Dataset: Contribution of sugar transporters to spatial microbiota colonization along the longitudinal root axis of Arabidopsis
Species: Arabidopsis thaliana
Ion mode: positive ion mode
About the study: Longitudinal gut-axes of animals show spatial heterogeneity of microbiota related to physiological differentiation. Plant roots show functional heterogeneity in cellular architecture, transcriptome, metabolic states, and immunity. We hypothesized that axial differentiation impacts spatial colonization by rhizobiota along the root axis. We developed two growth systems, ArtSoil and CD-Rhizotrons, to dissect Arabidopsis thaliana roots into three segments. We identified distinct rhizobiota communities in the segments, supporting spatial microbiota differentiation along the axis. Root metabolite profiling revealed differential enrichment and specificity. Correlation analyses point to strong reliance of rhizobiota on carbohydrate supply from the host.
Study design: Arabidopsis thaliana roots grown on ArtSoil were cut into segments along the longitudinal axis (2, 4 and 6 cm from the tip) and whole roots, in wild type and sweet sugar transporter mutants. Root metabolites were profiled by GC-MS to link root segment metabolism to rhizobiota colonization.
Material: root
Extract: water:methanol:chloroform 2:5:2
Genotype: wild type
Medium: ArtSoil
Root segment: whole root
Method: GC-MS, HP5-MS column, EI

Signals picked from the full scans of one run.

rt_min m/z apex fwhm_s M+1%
7.09 111.068 4.8e3 2 12
7.09 129.071 4.0e3 1 -
7.12 117.071 4.4e3 1 -
7.14 137.060 3.5e3 1 -
7.15 152.053 4.9e3 2 18
7.15 86.097 2.8e4 2 5
7.16 355.071 2.3e4 1 35
7.16 267.000 1.9e4 1 -
7.16 268.000 5.5e3 1 -
7.16 85.040 4.9e3 6 -
7.16 268.995 4.0e3 2 22
7.22 191.093 5.7e3 2 -
7.22 117.071 5.3e3 1 -
7.23 116.065 3.7e3 2 -
7.23 157.068 5.6e3 2 14
7.25 201.131 4.8e3 1 15
7.27 187.115 1.6e4 1 15
7.27 117.037 1.5e4 1 -
7.27 129.036 3.7e3 2 -
7.30 355.072 1.5e4 1 34
7.30 268.001 4.2e3 1 -
7.31 266.999 1.2e4 2 -
7.34 180.084 2.4e4 1 17
7.34 165.061 1.1e4 1 18
7.34 106.065 4.2e3 2 -
7.38 70.065 2.0e4 2 6
7.39 89.042 3.9e3 2 -
7.40 149.056 3.1e4 2 -
7.40 248.990 2.9e4 1 -
7.40 207.033 2.2e4 1 20
7.40 86.097 1.7e4 1 8
7.40 131.036 1.0e4 16 -
7.40 250.996 8.5e3 1 -
7.40 133.042 4.5e3 3 -
7.40 285.050 3.9e3 2 -
7.40 150.055 3.8e3 2 -
7.40 353.092 3.8e3 1 36
7.40 299.066 3.7e3 2 25
7.40 191.003 9.1e3 1 19
7.40 249.990 7.3e3 1 -
